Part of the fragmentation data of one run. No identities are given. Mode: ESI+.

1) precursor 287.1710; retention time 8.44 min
91.053 37
133.100 28
143.082 20
145.102 15
149.122 19
159.086 24
161.055 17
171.085 95
183.123 21
205.119 16
205.132 20
213.128 100
213.138 36
213.175 16
227.156 23
228.148 26
241.193 16
246.178 21

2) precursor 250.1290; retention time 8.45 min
68.066 6
85.064 6
97.065 4
104.050 4
137.067 9
155.138 9
169.018 6
169.084 5
208.107 6
218.088 7
221.123 100
222.119 4
222.130 12
223.107 5
234.133 14
235.135 54
236.141 21
250.129 4

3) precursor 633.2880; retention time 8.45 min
114.095 34
136.077 31
188.104 39
255.008 44
257.118 34
297.176 33
305.104 35
407.022 30
409.204 42
413.137 61
453.249 41
494.496 43
564.321 100
587.806 47
594.227 36
597.354 49
622.662 38
625.864 30

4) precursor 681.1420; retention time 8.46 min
207.063 41
229.052 76
265.099 68
265.112 100
348.873 46
361.213 39
361.237 25
362.117 42
457.088 33
469.328 30
475.124 24
521.342 27
583.310 25
623.125 37
624.147 29
636.265 33
639.304 30
648.020 42

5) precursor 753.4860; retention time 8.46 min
147.100 1
257.140 2
347.231 1
423.216 2
423.243 2
424.208 2
435.111 2
455.234 2
630.332 3
636.046 3
638.336 2
668.217 2
669.477 2
686.907 2
734.082 2
736.412 2
745.369 2
753.497 100

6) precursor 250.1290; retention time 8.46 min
82.027 11
95.085 10
97.065 10
135.120 11
165.066 10
179.086 16
207.104 11
207.119 11
208.105 14
220.108 10
220.119 12
221.118 65
221.127 39
222.117 11
222.129 66
222.141 18
234.132 32
235.139 100

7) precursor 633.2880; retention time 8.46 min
147.081 65
207.064 86
227.181 55
268.139 65
273.173 100
329.266 88
349.068 59
416.102 67
436.215 61
454.134 57
460.232 96
492.390 53
525.294 67
534.200 100
544.046 57
573.229 57
575.286 94
605.797 61

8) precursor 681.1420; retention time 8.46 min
59.048 39
107.092 32
207.061 28
229.056 38
265.108 100
287.245 57
307.203 45
346.233 30
371.849 33
399.223 36
425.194 35
448.218 33
493.653 30
513.213 38
528.321 66
539.258 30
638.301 33
667.371 33

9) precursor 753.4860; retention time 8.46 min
112.122 2
143.117 2
207.072 7
305.108 1
308.153 1
424.220 2
456.242 2
521.052 2
574.265 1
642.272 3
645.771 4
658.068 2
673.279 2
687.416 2
724.123 2
730.832 2
736.405 1
753.489 100

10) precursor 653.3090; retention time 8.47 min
149.025 28
171.047 7
207.065 100
208.070 5
265.109 70
305.082 4
355.083 4
355.093 4
413.123 25
414.136 7
471.164 15
487.333 4
505.331 15
561.132 8
561.158 3
587.296 5
619.165 14
619.182 53

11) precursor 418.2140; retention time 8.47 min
147.118 6
175.113 26
203.106 100
204.110 11
207.145 4
231.103 22
235.133 29
235.148 4
236.136 4
245.116 6
249.149 27
250.153 5
263.128 65
264.132 6
277.144 74
278.144 10
281.173 18
309.171 7

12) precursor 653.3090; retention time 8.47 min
149.021 4
149.035 5
194.134 3
207.067 100
226.061 6
247.124 4
265.101 16
265.113 15
355.079 4
355.095 4
413.128 35
471.167 7
505.337 15
557.289 7
561.136 12
619.176 39
619.205 16
620.191 10

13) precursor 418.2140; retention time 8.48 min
147.118 7
175.111 21
177.099 2
203.106 100
204.111 11
207.136 3
221.150 3
231.101 20
232.112 7
235.133 34
236.138 3
249.150 27
263.128 49
264.132 7
277.144 82
278.148 7
281.175 17
309.171 6

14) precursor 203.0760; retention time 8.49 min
91.054 48
105.070 84
107.084 17
115.052 16
115.058 18
117.071 24
119.085 86
119.094 17
121.106 26
128.062 22
129.066 18
141.070 56
142.080 100
145.063 32
145.075 38
147.114 18
160.090 55
185.095 16

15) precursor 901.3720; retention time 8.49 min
101.020 1
108.039 1
503.237 2
557.222 1
577.283 1
582.331 4
595.298 1
599.281 2
668.872 2
677.159 4
758.276 2
763.472 3
767.787 1
789.757 1
812.904 1
825.985 2
893.312 2
901.366 100

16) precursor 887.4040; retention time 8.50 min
167.038 1
265.111 1
311.124 6
311.141 1
312.126 1
356.093 1
413.130 1
471.171 1
564.397 1
599.262 39
600.270 6
645.240 1
842.498 1
852.266 2
852.291 2
887.402 100

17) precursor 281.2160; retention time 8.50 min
69.073 25
93.070 27
95.087 38
99.052 25
107.088 41
119.085 94
119.092 45
120.084 51
123.115 26
134.098 26
147.113 34
147.124 56
157.103 34
193.100 37
202.048 33
203.054 29
203.106 100
264.183 27

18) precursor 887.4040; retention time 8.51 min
157.050 1
207.069 2
265.111 3
311.131 7
422.176 1
566.304 2
599.267 33
600.255 1
600.279 4
662.992 2
738.574 1
852.271 2
852.296 1
853.281 1
866.767 1
870.600 1
871.491 1
887.405 100

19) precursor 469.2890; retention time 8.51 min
95.093 2
136.921 5
259.111 7
259.126 2
305.110 100
306.114 15
337.221 2
429.183 3

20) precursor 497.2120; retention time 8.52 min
89.065 3
110.034 23
110.043 4
123.035 4
123.043 8
135.092 3
209.079 3
210.088 100
211.088 9
223.092 3
223.105 3
283.182 2
309.132 14
311.150 12
374.205 2
397.178 2

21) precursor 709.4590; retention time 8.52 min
177.110 4
423.199 100
549.253 3

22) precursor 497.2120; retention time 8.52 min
110.035 26
123.037 7
209.080 2
210.088 100
211.092 10
257.090 2
309.129 8
309.140 3
311.148 11
397.192 3
416.775 3
457.166 2

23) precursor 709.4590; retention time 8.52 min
423.198 14
709.469 100

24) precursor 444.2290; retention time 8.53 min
113.964 33
113.969 20
154.967 20
156.040 25
193.919 57
193.927 35
203.106 37
203.124 42
241.124 78
241.135 25
242.129 28
249.152 28
259.139 25
263.131 100
277.142 25
321.081 21
323.090 24
403.189 22

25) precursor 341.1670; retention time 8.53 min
119.085 6
131.087 4
133.104 4
147.080 3
147.116 18
157.104 10
175.112 59
176.116 3
185.098 5
203.107 100
204.110 5
213.090 2
231.099 5
235.135 3
249.156 3

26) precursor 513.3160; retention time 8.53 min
173.111 7
174.021 5
207.110 4
213.083 4
215.090 16
226.059 4
303.141 100
304.152 7
365.260 4
409.288 5
451.278 5
472.252 9

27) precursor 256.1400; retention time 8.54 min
81.070 16
81.076 31
95.088 19
109.101 21
123.125 15
168.082 16
172.075 15
186.088 17
186.098 45
200.104 53
200.115 55
212.107 28
214.125 100
214.171 17
215.127 19
223.136 27
224.136 12
226.124 13

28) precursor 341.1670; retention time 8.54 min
119.088 5
131.089 2
133.062 3
142.079 4
143.085 3
147.115 10
148.118 3
157.100 8
161.094 5
175.111 49
176.112 5
185.101 4
203.107 100
204.108 7
204.119 2
231.100 5
263.132 5
301.171 3

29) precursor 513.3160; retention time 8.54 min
149.025 6
184.082 7
207.066 4
215.084 8
215.096 12
271.899 9
303.141 100
304.145 5
351.185 4
365.279 4
409.288 5
459.874 6
468.297 4
495.271 4

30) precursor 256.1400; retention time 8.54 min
77.005 12
81.072 23
93.069 16
95.088 11
111.120 12
121.099 12
140.115 11
184.115 15
185.122 19
186.094 18
200.106 75
200.117 14
214.121 100
215.131 11
223.133 10
226.122 24
226.131 34
238.159 12

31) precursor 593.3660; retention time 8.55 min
135.083 53
144.068 52
179.126 50
207.059 100
305.215 89
310.122 94
311.132 62
312.138 95
328.079 48
378.935 55
412.194 56
441.242 55
460.216 74
469.243 56
508.281 67
509.197 61
509.213 52
557.339 61

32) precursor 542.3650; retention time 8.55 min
59.053 9
101.055 63
101.062 100
102.067 16
117.092 15
119.990 9
188.798 11
256.177 12
260.127 14
288.149 30
397.128 12
415.180 9
456.256 15
467.219 10
493.720 9
525.306 21
526.219 12
533.745 15

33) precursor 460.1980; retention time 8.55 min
134.948 14
140.085 24
147.041 16
156.075 14
159.120 15
251.131 13
265.119 46
266.114 20
281.122 14
320.947 14
337.115 100
338.116 50
347.225 13
378.154 34
379.297 17
380.132 12
382.249 14
419.187 29

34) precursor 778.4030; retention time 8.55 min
83.091 35
245.011 87
248.141 63
311.221 35
369.134 37
410.311 37
431.959 36
442.030 36
495.789 44
522.255 63
576.289 100
582.196 45
610.273 53
630.354 57
634.253 41
653.239 35
682.032 93
685.362 63

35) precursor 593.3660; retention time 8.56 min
133.088 34
220.070 30
269.145 33
282.068 28
305.102 36
327.116 29
328.833 27
358.097 28
363.123 83
371.162 28
419.133 28
448.150 28
460.220 100
460.237 48
506.760 50
507.172 33
558.368 31
576.273 28

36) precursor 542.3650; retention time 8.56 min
101.061 100
102.055 7
142.161 5
227.098 5
261.146 5
279.298 7
297.185 7
311.142 5
338.175 7
354.403 6
379.170 7
383.250 5
394.192 5
395.158 5
421.081 4
465.177 4
501.192 6
501.319 11

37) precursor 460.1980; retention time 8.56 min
149.030 15
152.077 16
165.976 16
183.101 16
215.008 15
216.087 18
247.056 23
292.196 16
337.106 39
337.120 100
338.124 69
347.179 14
384.275 16
401.170 15
403.243 19
442.207 20
443.263 16
443.282 15

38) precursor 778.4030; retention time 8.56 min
133.085 11
169.127 11
351.150 24
371.253 18
410.249 12
479.159 26
485.252 14
503.250 14
506.666 11
518.223 15
542.252 14
566.332 19
593.785 17
632.493 21
680.304 15
683.706 16
739.245 19
778.404 100

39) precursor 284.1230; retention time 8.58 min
117.026 94
121.094 74
146.065 68
156.089 62
160.118 53
160.999 96
171.118 96
197.142 89
198.134 96
207.120 53
213.150 64
225.101 57
226.112 53
237.150 57
240.133 55
242.056 87
258.138 60
266.198 100

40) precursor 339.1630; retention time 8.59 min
65.040 7
98.007 7
142.051 8
157.097 8
158.061 7
162.058 9
175.107 10
176.058 11
187.103 13
202.170 26
203.106 17
219.173 100
219.191 13
235.146 9
247.090 8
251.158 9
258.153 50
332.869 9

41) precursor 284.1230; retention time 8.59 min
109.096 49
116.070 62
119.082 100
139.012 60
159.116 51
166.069 43
167.093 68
189.098 81
193.109 74
199.124 43
199.141 46
224.145 45
225.126 72
227.152 51
236.148 68
243.215 77
257.099 43
266.213 66

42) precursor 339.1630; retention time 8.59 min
117.080 41
124.057 25
130.074 35
157.110 24
175.113 100
181.011 26
185.093 40
203.116 26
206.064 24
219.172 64
219.181 24
236.104 32
238.149 32
258.152 34
258.996 24
294.225 38
296.216 24
339.160 52

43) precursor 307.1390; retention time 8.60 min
93.061 61
93.072 51
108.021 69
110.109 98
136.054 61
149.089 49
149.134 49
161.113 53
165.088 100
174.017 90
203.105 51
214.125 57
226.151 57
247.060 61
250.161 51
251.174 57
267.175 100
278.192 51

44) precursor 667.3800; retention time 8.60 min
121.066 50
133.084 73
139.913 26
165.094 52
177.111 35
265.110 38
306.102 26
335.171 38
344.226 24
375.149 59
387.204 75
425.223 29
441.084 24
471.170 25
489.343 33
491.256 24
622.375 100
649.363 27

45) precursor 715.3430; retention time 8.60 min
235.159 54
243.183 46
355.171 51
408.190 34
470.192 29
478.209 42
504.771 45
511.151 100
533.287 62
537.269 67
551.188 32
559.688 38
562.730 33
578.214 33
643.360 35
660.828 34
677.360 31
689.874 100

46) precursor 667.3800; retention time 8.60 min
89.064 18
121.062 15
133.087 26
147.085 11
149.032 17
165.092 39
207.071 10
265.113 17
295.165 13
411.127 21
507.239 15
531.028 11
533.273 11
585.734 13
632.354 11
648.351 15
649.340 14
667.370 100

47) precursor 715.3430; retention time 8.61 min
149.025 38
265.105 61
433.731 35
437.189 43
452.225 41
528.213 42
536.397 49
555.315 37
588.252 40
591.388 40
618.796 46
635.825 40
641.311 37
668.390 46
674.376 100
676.270 45
698.293 50
698.377 42

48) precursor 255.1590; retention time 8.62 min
69.073 12
75.025 8
79.057 10
92.039 12
93.071 19
97.108 12
107.092 31
109.103 11
113.919 10
121.105 17
127.086 15
128.067 11
133.102 8
157.101 11
186.088 11
200.109 100
214.122 17
214.143 33

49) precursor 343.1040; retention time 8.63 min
105.037 100
119.092 23
135.112 20
135.121 62
149.131 25
159.042 37
159.050 50
163.154 41
173.131 30
181.105 29
191.142 80
191.150 48
192.144 20
219.141 71
219.154 29
223.172 29
225.136 47
241.125 69

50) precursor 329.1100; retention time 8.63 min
103.051 13
105.033 50
105.043 16
107.088 17
119.084 19
121.064 23
131.075 12
157.102 14
159.047 100
169.098 12
192.099 17
195.105 12
202.118 14
211.014 13
223.115 36
224.111 15
241.115 14
241.127 13

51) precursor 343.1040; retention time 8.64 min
105.031 26
121.100 20
124.092 30
133.103 26
135.116 70
137.099 25
149.101 17
149.134 31
158.115 18
159.047 46
164.154 19
173.132 30
191.143 100
219.135 98
219.146 35
220.153 19
251.167 57
279.162 20

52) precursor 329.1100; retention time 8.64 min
90.039 12
95.055 17
105.035 79
105.043 23
105.077 12
106.091 29
109.114 24
119.084 12
131.051 18
131.089 24
159.044 100
160.047 18
168.038 12
177.125 42
196.108 15
223.106 31
223.116 28
241.117 44

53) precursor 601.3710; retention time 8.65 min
191.130 49
256.108 100
259.114 78
265.196 72
303.135 63
303.148 92
304.158 48
452.733 48
453.244 51
475.129 64
475.216 48
511.251 49
530.357 74
542.216 83
570.277 67

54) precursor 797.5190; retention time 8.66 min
133.073 1
210.127 1
359.121 1
404.189 1
479.298 1
644.282 1
663.268 1
663.311 1
707.373 1
710.410 1
751.286 1
756.314 1
763.483 1
765.333 1
779.862 1
783.372 1
793.828 2
797.524 100

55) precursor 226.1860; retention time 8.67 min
71.049 2
74.063 6
83.084 3
88.071 5
88.078 11
88.083 4
98.968 6
102.093 5
142.079 2
144.139 100
145.143 12

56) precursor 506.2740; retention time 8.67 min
273.149 4
274.149 3
277.182 8
277.192 3
305.175 55
306.173 5
306.186 10
333.164 11
333.176 14
334.166 2
337.112 5
337.201 25
338.200 4
347.188 7
365.197 100
366.201 20
397.220 5
430.252 3

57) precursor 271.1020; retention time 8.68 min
77.039 8
98.033 6
105.035 73
106.037 6
115.055 7
117.070 6
123.084 6
128.059 6
145.019 6
145.063 13
147.112 6
171.078 6
173.059 100
225.071 14
230.147 6
239.083 8
239.093 24
254.112 16

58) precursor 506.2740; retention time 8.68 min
273.154 6
277.182 14
301.141 3
305.174 64
305.186 19
306.175 9
306.187 7
333.166 20
333.181 17
337.117 3
337.204 33
338.211 4
365.196 100
366.199 14
369.230 7
397.224 4
429.250 6
457.260 3

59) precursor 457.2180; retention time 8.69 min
111.079 9
199.153 9
227.142 11
227.152 14
245.146 15
245.157 42
245.168 20
255.147 8
273.143 40
273.156 37
277.183 98
305.171 100
305.184 59
306.182 26
331.110 9
333.175 32
337.200 18
457.211 9

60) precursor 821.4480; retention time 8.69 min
175.985 1
323.204 1
441.119 1
468.278 1
550.752 1
553.680 1
609.174 1
631.320 1
682.841 1
711.354 1
720.853 1
723.873 1
784.407 1
821.449 100

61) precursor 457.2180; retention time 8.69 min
173.137 10
217.160 12
235.153 8
245.149 25
245.159 24
259.056 11
259.176 9
260.064 8
273.143 27
273.157 15
277.181 26
278.183 13
305.177 100
306.180 9
333.170 22
337.201 12
347.184 8
381.163 12

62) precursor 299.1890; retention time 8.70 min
91.056 7
95.085 4
100.077 100
110.108 4
121.067 4
158.190 16
159.090 4
169.045 4
172.121 5
180.085 6
217.106 4
255.187 4
281.132 5
281.219 6
281.243 8
282.052 5
283.066 9
299.190 5

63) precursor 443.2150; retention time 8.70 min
109.107 7
119.080 8
136.921 7
165.093 7
167.101 22
189.021 17
267.187 8
315.121 25
317.139 23
321.138 56
343.129 9
345.122 8
357.173 8
361.175 17
362.164 100
362.180 17
388.295 8
407.296 9

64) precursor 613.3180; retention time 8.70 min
85.032 13
89.058 15
117.090 22
175.133 31
233.174 15
239.107 34
442.141 20
523.059 16
546.763 22
581.798 23
581.815 18
584.306 84
584.330 40
584.819 100
585.320 15
585.826 17
591.258 18
592.303 30

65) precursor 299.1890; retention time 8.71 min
95.089 8
100.076 100
101.066 10
109.105 9
118.085 9
144.082 7
158.192 50
159.190 12
159.197 17
180.874 7
182.118 22
184.208 7
186.220 13
186.228 43
187.215 11
187.225 19
282.059 16
285.251 12

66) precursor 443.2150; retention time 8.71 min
107.085 10
119.082 9
127.114 8
163.121 11
167.102 8
167.115 16
197.149 10
217.167 13
276.202 9
315.127 16
317.128 16
321.127 19
321.139 45
321.156 18
362.143 16
362.163 100
375.142 8
402.686 14

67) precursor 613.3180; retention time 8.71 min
175.132 48
186.965 34
270.160 34
286.224 50
301.226 39
447.314 59
481.271 57
504.237 50
514.775 61
574.312 51
581.309 35
582.303 48
584.298 63
584.319 60
584.816 100
585.208 43
585.307 35
601.772 39

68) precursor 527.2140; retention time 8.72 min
223.105 19
233.069 28
277.104 18
403.192 17
416.193 21
425.210 13
438.084 19
460.213 13
460.232 15
460.745 22
482.231 67
482.736 16
483.235 26
504.239 100
504.257 65
504.732 23
504.750 45
505.242 16

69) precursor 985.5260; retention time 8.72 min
387.101 1
422.909 1
481.249 1
713.395 1
738.740 3
753.378 1
817.678 2
831.573 2
886.494 1
904.007 1
905.083 1
906.385 1
918.456 2
923.532 1
960.561 2
969.433 1
977.500 1
985.520 100

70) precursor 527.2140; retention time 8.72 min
120.081 20
131.087 13
149.028 14
233.077 53
237.101 16
409.222 17
441.024 22
446.236 14
462.192 17
482.733 17
484.344 18
504.238 82
504.258 100
504.752 86
505.239 27
505.258 14
510.292 21
510.398 15

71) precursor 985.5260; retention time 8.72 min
183.144 2
302.178 2
388.903 2
414.131 2
497.772 6
511.103 2
628.332 3
725.717 4
758.355 2
762.938 2
810.742 2
844.847 2
874.993 2
887.383 2
900.046 2
940.957 2
956.234 2
985.519 100

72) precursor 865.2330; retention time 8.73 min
149.023 1
265.104 1
265.117 2
307.188 1
453.122 1
458.752 1
518.278 1
531.468 1
637.235 1
641.139 1
641.162 1
651.230 1
659.156 1
659.193 2
711.270 1
717.216 1
783.437 1
865.232 100

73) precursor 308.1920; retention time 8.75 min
79.053 6
93.068 6
99.087 5
120.085 6
132.048 8
137.100 7
138.131 10
142.983 7
164.108 100
165.115 9
192.138 89
192.149 34
193.136 5
262.210 9
262.226 6
283.243 6
290.159 9
291.206 5

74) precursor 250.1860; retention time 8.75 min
81.031 18
97.068 23
106.080 14
107.083 19
107.088 15
121.104 14
124.059 15
124.082 13
133.101 14
138.088 14
140.116 14
192.092 19
220.113 48
221.118 30
221.128 21
223.130 28
234.138 38
235.140 100

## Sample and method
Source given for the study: cover crops
Preparation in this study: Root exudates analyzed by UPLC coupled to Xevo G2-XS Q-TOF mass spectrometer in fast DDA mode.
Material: root exudate
Project: CoverCrop RootExudates LCMS/MS DDA
Tags: cover crops
